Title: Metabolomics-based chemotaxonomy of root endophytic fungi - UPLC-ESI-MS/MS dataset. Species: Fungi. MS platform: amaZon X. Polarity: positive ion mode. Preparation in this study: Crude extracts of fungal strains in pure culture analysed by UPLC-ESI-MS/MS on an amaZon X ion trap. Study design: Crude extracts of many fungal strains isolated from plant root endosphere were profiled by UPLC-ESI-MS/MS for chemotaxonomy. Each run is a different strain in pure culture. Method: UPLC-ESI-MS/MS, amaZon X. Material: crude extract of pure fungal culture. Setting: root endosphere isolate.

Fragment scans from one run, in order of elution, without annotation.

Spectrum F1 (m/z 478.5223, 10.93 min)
191.9563 100
217.9799 40
244.0042 14
270.0580 26
272.0986 27
286.0703 17
312.0253 23
336.0853 47
338.0507 21
354.0679 96
356.0975 42
460.2143 49
461.2499 19
462.3000 27

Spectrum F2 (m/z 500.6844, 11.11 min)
236.1226 11
268.9635 5
395.0153 2
481.3463 6
482.3701 100
483.3144 32
484.3661 6
485.2536 8

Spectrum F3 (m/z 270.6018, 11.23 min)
102.1200 23
104.9594 7
124.9003 8
125.0929 11
145.1657 10
158.1429 100
159.1051 10
163.1155 7
198.9797 7
209.1500 8
214.1121 8
226.1706 7
227.2122 8
251.1200 18

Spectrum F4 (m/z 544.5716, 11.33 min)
173.1301 4
175.0806 11
215.0704 4
251.1426 7
253.1780 4
269.1578 8
375.3643 6
377.2803 100
378.2712 27
381.0042 3
393.3136 18
394.3364 4
411.2993 21
510.2957 4

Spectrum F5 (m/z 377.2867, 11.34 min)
157.1300 15
183.1167 17
195.1464 10
213.1350 13
223.1106 13
227.1401 17
251.1187 35
252.1363 25
253.0954 29
283.1781 28
293.1480 100
294.1702 24
297.2410 17
307.2127 25

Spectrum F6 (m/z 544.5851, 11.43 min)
173.1643 6
175.1042 9
267.1318 5
269.2103 7
377.3030 100
378.2728 29
379.2253 5
393.2604 20
394.2771 7
411.2836 13
412.2282 5
510.2731 4
525.3556 5
526.3209 5

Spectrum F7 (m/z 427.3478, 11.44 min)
213.0986 3
267.2192 5
281.0847 8
285.1611 8
303.1836 6
307.1804 3
309.1188 3
327.2424 3
339.2331 6
365.1496 100
366.1514 20
391.2001 4
409.2575 18
410.3034 5

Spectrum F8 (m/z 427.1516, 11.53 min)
281.1179 8
285.1662 5
299.1474 4
303.1086 5
309.1282 4
365.1706 100
366.1581 21
367.1727 5
369.1013 3
391.2599 6
407.2154 4
408.2489 7
409.2813 26
410.2819 4

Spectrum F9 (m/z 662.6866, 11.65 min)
196.0575 2
218.1217 12
236.1021 3
336.1417 98
337.1297 20
338.1028 3
354.0992 5
355.1605 3
449.2129 34
450.2340 9
467.1776 3
549.2416 100
550.2393 19
551.2810 5

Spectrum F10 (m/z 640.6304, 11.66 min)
185.9317 3
196.1261 100
197.1096 14
214.1208 45
215.0298 5
268.1665 5
314.1687 3
427.1432 27
428.2229 5
527.2820 39
528.2848 10
611.7014 5
612.2381 14
613.2263 3

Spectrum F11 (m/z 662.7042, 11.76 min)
218.0714 15
219.1237 3
236.0795 4
336.1483 85
337.1548 19
338.0855 4
354.1309 10
449.2092 29
450.1218 4
535.3192 6
549.2327 100
550.2485 25
551.2611 4
645.3161 4

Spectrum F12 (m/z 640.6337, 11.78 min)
196.0884 100
197.1257 11
214.0870 49
315.1296 8
427.2716 31
435.2346 8
463.1975 16
527.1926 40
528.2961 14
612.2963 8
621.3201 29
622.3351 19
623.3322 16
624.4655 8

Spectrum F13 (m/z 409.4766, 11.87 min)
157.0736 10
197.1072 26
199.1033 45
215.0853 21
267.0845 14
285.1642 10
325.1557 12
334.1401 9
335.1321 17
339.1402 10
373.2813 17
381.2877 19
391.2753 100
392.2587 22

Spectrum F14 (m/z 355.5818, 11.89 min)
147.0148 7
156.0531 14
165.0390 10
166.0529 7
215.1024 7
225.9281 6
229.1065 10
245.0693 24
263.1638 100
265.2215 7
281.0895 6
319.1282 8
337.2168 43
338.3191 10

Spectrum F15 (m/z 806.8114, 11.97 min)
266.1168 11
267.0839 4
284.1344 4
384.1445 83
385.1064 17
386.1528 3
402.1470 8
545.2215 49
546.2005 13
563.1349 4
645.2249 100
646.2948 40
647.2020 6
775.7725 3

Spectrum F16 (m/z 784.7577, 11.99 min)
244.0651 63
245.0727 7
262.1049 100
263.0605 15
277.1467 5
362.0841 14
363.2044 8
408.8755 7
523.2181 25
524.2089 13
541.2000 14
623.1552 6
756.4297 8
766.2436 8

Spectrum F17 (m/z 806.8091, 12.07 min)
266.0924 10
267.1537 2
284.1324 5
384.1382 88
385.1512 19
386.1754 2
402.1567 4
545.2175 33
546.2389 10
563.2153 2
645.2678 100
646.2195 28
647.2037 5

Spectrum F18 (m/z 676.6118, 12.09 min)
218.1261 13
232.1017 6
336.1490 95
337.1606 18
350.1810 44
351.1605 11
354.1675 10
449.2227 13
463.2424 30
464.3094 8
549.2477 46
550.2513 10
563.2649 100
564.2412 29

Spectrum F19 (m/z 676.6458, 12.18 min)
218.0818 14
336.1451 100
337.0955 13
350.1492 54
351.1435 7
354.1039 12
368.1408 6
449.1792 14
463.2068 31
464.2821 7
549.2599 52
550.2520 16
563.2466 82
564.2905 26

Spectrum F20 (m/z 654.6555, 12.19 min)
196.0565 78
210.1373 100
214.1084 35
228.1359 18
314.1679 14
427.2466 15
441.2557 20
527.2482 20
541.2721 31
542.2974 10
617.2250 14
636.2721 20
637.3267 11
638.4583 17

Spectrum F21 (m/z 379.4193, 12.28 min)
145.1089 41
159.1396 19
185.1188 16
199.1035 26
213.1275 20
239.1318 22
253.1633 100
254.0656 21
255.1626 20
269.1996 15
283.2565 15
295.1483 74
296.1657 17
309.1920 91

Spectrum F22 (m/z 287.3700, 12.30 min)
121.0360 9
123.1298 17
149.0771 12
161.0825 21
175.0832 61
189.1180 25
199.0724 10
203.1171 45
213.1317 16
217.1221 16
231.1258 9
259.1697 8
269.1721 100
270.1846 19

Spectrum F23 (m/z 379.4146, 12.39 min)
145.1010 24
157.1468 14
159.1418 25
185.0990 13
199.1803 26
239.1830 18
253.1462 100
254.1571 24
255.1408 16
281.2034 15
283.2029 22
295.1754 73
309.1829 69
310.2195 19

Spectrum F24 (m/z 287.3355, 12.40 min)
123.0723 17
149.1547 8
161.0852 17
173.0881 9
175.1011 50
189.0687 15
199.0924 8
203.0836 20
213.0930 13
217.0737 9
231.0872 8
245.1763 9
269.1760 100
270.1463 8

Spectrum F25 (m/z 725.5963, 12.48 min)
393.2547 5
405.3010 17
417.3107 14
423.3088 10
435.3028 100
436.2975 23
453.2767 50
454.2258 16
689.4737 4
695.4519 5
696.3756 5
706.9940 6
707.2990 6
708.3717 7

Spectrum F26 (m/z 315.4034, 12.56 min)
131.0816 60
143.0955 51
145.0817 75
149.0952 80
157.0315 56
173.0588 96
185.0800 72
189.0570 39
191.0259 98
199.0970 100
219.1772 46
227.1361 57
231.0791 52
245.1281 55

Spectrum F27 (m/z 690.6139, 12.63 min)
232.1171 15
336.1524 31
350.1287 88
351.1663 12
463.2209 20
477.2634 16
524.2385 20
524.7648 15
525.2953 14
525.7861 8
563.2522 100
564.2357 22
577.2377 45
578.2596 9

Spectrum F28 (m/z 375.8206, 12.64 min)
157.1395 9
209.1340 13
211.1235 12
223.0612 11
225.0898 19
234.0870 9
235.1326 8
249.0774 100
250.1020 37
251.1626 50
252.0675 8
263.1429 7
277.1361 8
305.1561 7

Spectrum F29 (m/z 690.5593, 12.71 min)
232.0854 17
336.1528 45
337.1436 14
350.1447 92
351.1202 15
368.2478 12
463.2654 21
477.2484 17
563.2660 100
564.2178 17
577.2593 57
578.2826 17
671.4018 12
673.4187 11

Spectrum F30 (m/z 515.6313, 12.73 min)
350.1935 49
381.2928 70
391.2558 95
393.2660 41
395.2973 35
409.3056 61
425.2460 35
427.2982 100
435.2322 40
457.3644 42
496.2415 68
497.3422 52
498.2560 65
499.2660 70

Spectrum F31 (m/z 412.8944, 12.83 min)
137.0671 9
173.0846 5
175.0070 5
191.0433 9
239.1190 5
241.1363 5
267.1061 6
269.1388 6
285.1869 5
365.2837 10
375.3032 7
393.3050 100
394.2802 31
395.2642 13

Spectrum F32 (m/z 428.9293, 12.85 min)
241.1755 12
257.1349 7
269.2006 9
285.1959 12
287.1772 23
303.1760 6
305.1385 6
315.2038 6
365.2787 13
383.3090 38
393.2606 31
409.2137 6
411.2855 100
412.2813 14

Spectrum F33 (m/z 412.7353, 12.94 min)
257.1610 5
267.1449 9
269.1013 10
285.1691 8
287.1447 8
341.2082 5
365.2792 7
375.2000 7
377.2525 7
383.2720 15
393.2982 100
394.2690 38
395.3182 27
396.2635 7

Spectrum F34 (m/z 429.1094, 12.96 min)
241.1782 8
269.1711 11
285.1384 26
287.1117 23
315.1448 9
365.3176 11
381.3284 8
383.2870 29
393.2656 37
394.3185 10
409.2723 94
410.2610 31
411.2870 100
412.2442 20

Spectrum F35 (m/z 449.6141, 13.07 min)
208.1781 51
215.0843 50
223.0216 52
319.0223 54
321.0846 52
337.0970 92
372.3343 54
390.3342 53
395.8655 72
405.3712 50
412.4857 85
431.3244 88
432.4231 100
433.4419 62

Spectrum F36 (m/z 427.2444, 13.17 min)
231.1574 10
257.0969 8
265.1345 7
267.0717 6
283.1284 11
325.2014 10
365.1710 9
379.2960 8
381.2849 15
391.2872 13
407.2710 27
408.2100 18
409.2800 100
410.2829 9

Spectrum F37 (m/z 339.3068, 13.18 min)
163.1433 5
171.0906 5
185.1237 5
191.1750 5
209.1438 5
213.1215 6
227.2219 5
241.1380 10
251.1773 5
255.1857 8
283.0978 5
303.2817 33
321.2744 100
322.2684 5

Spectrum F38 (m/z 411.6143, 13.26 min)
173.1026 9
175.1128 6
191.0816 23
213.1113 7
215.1040 11
227.1243 3
231.0763 5
267.1346 7
269.1764 4
309.2242 3
323.1875 6
393.3023 100
394.2487 30
395.3169 4

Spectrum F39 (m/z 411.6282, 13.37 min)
173.1014 8
175.0950 5
191.0556 24
192.0760 3
201.0761 4
213.0623 4
215.0879 12
231.1311 6
267.1237 3
269.0966 5
323.2234 5
393.2963 100
394.2798 32
395.2621 11

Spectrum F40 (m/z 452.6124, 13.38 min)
173.0065 6
286.1176 6
310.3123 16
312.3327 100
313.3350 23
314.1776 7
327.0469 6
379.2040 7
391.2405 9
410.3373 6
411.0760 4
433.2794 7
434.2492 6
435.2990 6

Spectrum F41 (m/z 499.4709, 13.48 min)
269.1010 14
365.3114 29
375.2387 27
377.2616 18
393.2524 75
411.2913 100
412.2793 31
425.2346 21
455.3160 27
456.2399 13
480.2368 14
480.4346 19
481.3225 63
482.3350 34

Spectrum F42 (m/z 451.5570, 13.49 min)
184.2161 5
310.3434 13
311.3150 4
312.3793 100
313.2997 15
338.2719 4
391.3033 10
392.1993 4
406.3333 3
407.2263 5
411.1686 7
432.3490 10
433.2439 14
434.2617 7

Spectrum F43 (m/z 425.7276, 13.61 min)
217.1505 11
229.1638 13
231.1555 14
283.1452 15
285.1313 9
301.1949 11
365.2439 9
379.2610 15
381.3022 8
383.3112 10
406.2988 9
407.3213 100
408.3733 32
409.2861 25

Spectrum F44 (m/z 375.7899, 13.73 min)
157.0553 18
209.0680 16
211.1403 10
223.0974 27
235.1471 12
249.1230 100
250.1280 45
251.1186 78
252.1628 14
263.2069 12
277.1480 24
291.1501 13
293.1447 12
305.1877 15

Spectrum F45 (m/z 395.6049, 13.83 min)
241.1377 9
251.1359 31
253.2021 11
269.1761 37
271.2055 14
283.2115 9
293.1807 33
294.2157 11
307.2159 21
311.1901 100
312.2065 18
325.2101 18
377.2724 86
378.2907 29

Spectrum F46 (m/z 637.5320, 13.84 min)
321.2083 4
337.1705 3
339.2308 13
340.2186 3
380.3094 100
381.2818 27
382.2728 5
619.4122 3

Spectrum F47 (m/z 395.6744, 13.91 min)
251.1468 32
252.1467 10
253.1915 11
269.1588 42
270.1759 10
271.1863 16
293.1680 31
297.1504 10
307.2148 10
311.2198 100
312.2234 15
325.2215 11
377.2775 77
378.3034 28

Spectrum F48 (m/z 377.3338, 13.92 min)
157.0775 70
159.1195 57
171.0685 71
183.0895 24
197.1282 36
211.1392 21
225.1289 27
249.1217 36
250.1014 21
251.1690 87
253.1612 44
293.1736 100
294.2060 22
307.1577 21

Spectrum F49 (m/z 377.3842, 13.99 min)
157.0984 45
159.0889 42
171.1084 48
183.1151 14
197.1045 26
223.1472 21
225.1596 18
249.1318 33
251.1452 52
252.1356 16
253.1750 34
283.1985 14
293.1795 100
307.1940 21

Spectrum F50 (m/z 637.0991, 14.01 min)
321.2000 22
337.1454 37
338.1430 9
339.2126 22
380.3150 100
381.3247 27
457.2314 16
457.7361 10
601.4079 9
603.2913 51
604.2557 29
618.4074 8
619.4002 55
620.3843 23

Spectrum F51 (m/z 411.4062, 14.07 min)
251.1226 15
267.1537 18
269.1203 28
285.1182 31
286.2087 10
287.1183 42
323.1873 9
327.2390 9
341.2226 28
375.3067 13
383.2584 14
393.2620 100
394.2869 29
395.3145 12

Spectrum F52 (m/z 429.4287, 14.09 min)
177.1429 5
241.1595 6
269.1314 12
287.1361 14
305.1627 7
327.2654 5
356.2341 5
365.2992 6
375.2112 5
393.3104 52
394.2713 15
410.2937 6
411.2699 100
412.3411 27

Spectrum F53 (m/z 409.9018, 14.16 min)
133.1144 8
189.0409 16
217.1121 9
229.1227 9
257.1378 9
267.1145 11
283.1465 19
285.1166 100
286.1410 16
321.1755 9
325.1809 7
339.1941 35
340.1841 11
391.2632 7

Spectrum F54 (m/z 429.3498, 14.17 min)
175.0405 7
233.1767 6
245.0949 8
269.1863 13
285.1379 7
287.1404 11
315.1403 7
383.3441 7
393.2829 41
394.3167 16
409.3177 21
410.3436 16
411.2829 100
412.2498 24

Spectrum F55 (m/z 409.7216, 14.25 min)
147.0825 11
189.0464 13
267.1243 15
269.1105 26
283.1106 34
285.1400 100
287.1021 12
297.0970 12
339.1843 32
365.2305 11
383.2857 12
391.2803 26
392.2488 16
393.2739 49

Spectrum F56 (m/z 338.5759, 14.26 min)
133.0058 3
134.0781 100
135.0997 10
149.1155 2
155.0584 2
226.0256 3
252.2507 2
266.1549 20
267.1790 59
280.0844 3
281.2403 2
282.1808 9
321.2854 4

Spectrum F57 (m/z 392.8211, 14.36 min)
113.0723 11
148.9921 100
150.0624 3
166.9873 21
168.0016 3
259.9077 7
260.1641 6
260.9682 6
261.9150 3
278.3184 3
279.0225 49
280.0808 8
281.0887 12
375.2054 4

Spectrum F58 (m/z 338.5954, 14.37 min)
134.0887 100
135.0379 11
149.0401 20
170.1045 9
185.0968 14
210.0698 17
263.1809 11
266.1888 34
267.1790 68
268.0805 11
271.1779 11
295.2512 10
303.3424 12
319.1479 21

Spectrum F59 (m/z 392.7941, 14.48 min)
113.0653 8
148.9808 100
149.9985 7
166.9863 29
249.1436 8
260.2365 16
267.1858 25
268.1441 40
269.1181 11
279.0491 53
281.1088 12
305.1567 8
375.2716 20
376.1434 6

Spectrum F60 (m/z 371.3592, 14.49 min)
110.9959 96
129.0067 100
143.8969 20
146.9742 48
148.0556 30
240.7893 43
258.7873 27
259.1312 33
269.1781 24
285.1903 19
335.4007 43
352.2546 54
353.2798 59
369.3487 29

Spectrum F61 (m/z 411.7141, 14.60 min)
173.0880 7
269.1929 8
283.1802 9
285.1239 7
286.1180 9
287.2339 10
298.1438 9
301.0783 8
365.2552 16
375.2767 6
392.3958 16
393.2504 100
394.3334 33
395.2675 7

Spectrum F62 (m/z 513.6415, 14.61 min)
256.2463 61
387.2592 38
388.0005 42
389.9978 38
403.3381 24
413.2813 25
436.3640 26
439.2291 32
443.2628 24
453.3251 36
481.3005 93
494.3378 41
495.2574 100
497.0219 26

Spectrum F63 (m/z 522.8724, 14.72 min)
266.1501 4
270.2909 86
271.2334 8
298.3290 100
299.3060 23
300.2310 3
354.2717 2
393.1161 2
395.2405 3
411.2270 3
443.4941 3
475.1790 2
482.1222 2
503.9613 3

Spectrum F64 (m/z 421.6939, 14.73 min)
195.0775 24
198.0562 17
293.0886 9
295.1386 34
309.1883 25
310.1503 100
311.1693 14
323.2256 23
375.1945 11
376.1667 11
376.9435 11
403.2987 28
404.2527 11
412.0790 10

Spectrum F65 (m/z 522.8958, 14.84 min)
264.2473 15
265.2884 13
270.2881 68
271.3015 19
298.3068 100
299.1875 12
433.2339 15
462.3777 11
478.3163 12
492.2096 12
503.3941 43
504.3824 20
505.2262 32
506.2625 23

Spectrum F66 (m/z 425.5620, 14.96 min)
173.1290 66
200.0841 42
226.2693 41
231.1175 100
281.1779 41
301.1084 70
313.1502 39
315.1363 51
343.1780 46
366.0443 57
379.1385 47
406.3646 88
407.1834 63
408.3776 80

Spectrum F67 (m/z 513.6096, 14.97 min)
263.0581 54
283.1122 44
284.2560 46
372.0688 58
388.0528 38
390.0178 41
425.2029 39
467.3513 68
482.3989 48
483.2383 39
494.3204 61
496.2753 100
497.2727 85
511.4852 96

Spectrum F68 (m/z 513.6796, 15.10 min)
256.1999 66
283.2520 100
327.1558 36
376.0554 28
387.9464 24
390.0212 38
437.2126 24
441.3847 27
467.3190 29
476.0740 24
494.2635 76
495.3611 89
496.3578 82
497.3272 45

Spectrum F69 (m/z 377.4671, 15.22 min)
152.0344 22
157.0982 65
159.0979 78
171.0954 91
180.0569 100
197.0665 30
199.0718 19
237.1447 16
251.1222 69
253.1488 56
283.2047 16
293.1801 83
294.1534 33
307.1616 28

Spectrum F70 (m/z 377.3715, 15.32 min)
157.1009 15
183.0993 14
197.1260 14
211.1094 13
227.1441 17
249.1611 26
251.1271 82
252.1346 17
253.1547 35
283.2103 22
293.1912 100
294.1838 24
297.1646 20
307.1897 30

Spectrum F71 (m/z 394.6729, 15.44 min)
134.1013 100
135.0872 10
173.0794 10
251.0947 3
252.0968 4
282.1861 7
293.2271 3
308.1910 4
311.2022 5
322.1928 29
323.2031 37
324.1700 5
375.2747 3
377.2470 5

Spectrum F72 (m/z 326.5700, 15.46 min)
184.1950 3
186.2085 100
228.0535 4
278.1155 3

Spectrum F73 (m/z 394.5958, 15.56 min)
117.0400 3
134.0948 100
135.0688 5
251.0829 4
268.1005 15
268.2857 4
269.1313 5
282.1341 4
308.1595 3
309.3167 4
322.2488 31
323.2252 49
324.2142 6
335.1848 4

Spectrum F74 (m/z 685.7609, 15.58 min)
303.1781 10
401.1468 9
405.1881 21
427.2095 13
493.3033 10
502.2408 10
515.3236 100
537.2407 7
604.7659 25
630.2719 8
648.5177 11
668.2482 8
668.4960 10
681.7405 11

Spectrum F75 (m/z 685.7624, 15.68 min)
328.0846 36
399.1169 34
431.2066 47
454.2405 38
572.1470 38
599.4280 35
605.3625 58
632.6794 49
640.2267 47
648.4716 36
665.3185 61
679.2153 38
680.4351 47
681.0593 100

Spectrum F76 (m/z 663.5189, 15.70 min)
495.2447 24
496.2392 19
497.1917 5
551.2913 91
551.8399 3
552.2831 39
553.1824 2
607.3398 100
608.2831 24

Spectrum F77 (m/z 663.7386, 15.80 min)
495.2312 29
496.2187 18
497.1965 5
549.3245 3
551.2760 78
552.2590 42
553.3175 5
607.3163 100
608.2549 25
609.4352 3

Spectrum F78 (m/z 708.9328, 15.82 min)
551.3319 3
552.2787 2
607.3704 26
608.3345 14
609.4023 5
663.3835 100
664.3756 35
665.3945 5

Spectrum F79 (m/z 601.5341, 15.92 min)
289.0843 6
290.1915 3
343.1451 3
349.1447 100
350.1449 11
375.1291 6
459.3662 20
460.1554 5
537.2423 4
543.3491 7
545.4143 8
581.3170 7
582.4670 7
599.4198 17

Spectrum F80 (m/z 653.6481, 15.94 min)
236.1427 5
317.1973 100
318.2151 22
319.2197 9
371.1723 4
373.2205 45
375.2396 9
398.3532 6
595.4224 5
616.3716 11
617.3697 6
635.3210 7
636.2611 5
651.4299 4

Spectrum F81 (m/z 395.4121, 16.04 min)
241.1862 12
251.1708 32
253.1822 13
269.1842 42
270.2404 9
271.1589 9
293.1836 36
297.1913 9
307.2206 20
311.1715 100
312.1777 23
325.2278 15
377.2609 92
378.2847 25

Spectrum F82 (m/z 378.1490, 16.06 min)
157.0667 24
159.1182 33
171.0847 32
183.0957 23
185.1282 19
251.1624 49
253.1375 71
283.2074 22
293.1568 100
294.1738 23
295.2057 34
297.1842 24
307.1826 18
309.2240 46

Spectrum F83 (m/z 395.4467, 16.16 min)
134.1137 37
251.1254 26
253.1170 12
269.1535 38
271.1818 15
293.1698 36
307.1970 19
311.1913 91
312.1848 24
323.2527 21
325.1906 18
337.2361 13
377.2710 100
378.3160 24

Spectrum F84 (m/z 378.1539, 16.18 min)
157.0533 57
159.0374 70
171.0665 90
197.0800 38
199.1558 28
211.0940 24
227.2193 27
251.1104 54
253.1791 100
283.2040 41
293.1808 86
294.1564 27
295.1874 32
309.1762 73

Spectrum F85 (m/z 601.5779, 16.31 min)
317.1404 13
319.2946 17
321.2005 18
323.1298 18
349.1498 100
415.0578 15
444.3211 13
459.3327 15
554.3099 15
557.3818 22
582.3620 17
583.4645 14
584.3277 23
599.3650 19

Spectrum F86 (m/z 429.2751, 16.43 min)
261.0178 17
311.2736 16
315.1415 19
327.3144 15
382.3178 16
383.2798 16
391.2838 18
392.2178 15
393.3139 15
395.2898 35
409.2588 100
410.3331 72
411.2484 45
412.2809 13

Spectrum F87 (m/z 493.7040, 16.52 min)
269.0940 13
381.2291 100
382.2059 20
383.1539 2

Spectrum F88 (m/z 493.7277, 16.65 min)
269.0260 15
381.2225 100
382.2175 19
415.9500 2
442.5013 2
447.2542 4
475.3692 5
476.4169 6

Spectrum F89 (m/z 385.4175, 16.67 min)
109.0945 9
133.1200 7
143.1034 7
174.9844 8
201.1073 10
213.0641 8
241.1385 23
255.1707 15
256.1797 9
259.1404 9
271.2250 10
300.2828 11
367.3180 100
368.3450 26

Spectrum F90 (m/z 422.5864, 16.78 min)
134.0723 45
135.0921 4
148.1000 16
195.0521 7
239.0654 4
296.1470 10
322.2190 15
323.1989 3
336.2459 100
337.2212 42
338.2409 6
350.2573 8
351.2598 9
377.2765 3

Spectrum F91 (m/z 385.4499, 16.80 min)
202.0852 34
209.0532 19
229.0743 21
243.2072 26
255.0714 21
273.0201 22
285.3234 23
287.0533 20
299.2005 25
300.2017 31
339.0331 25
352.2405 19
367.2578 100
368.3225 62
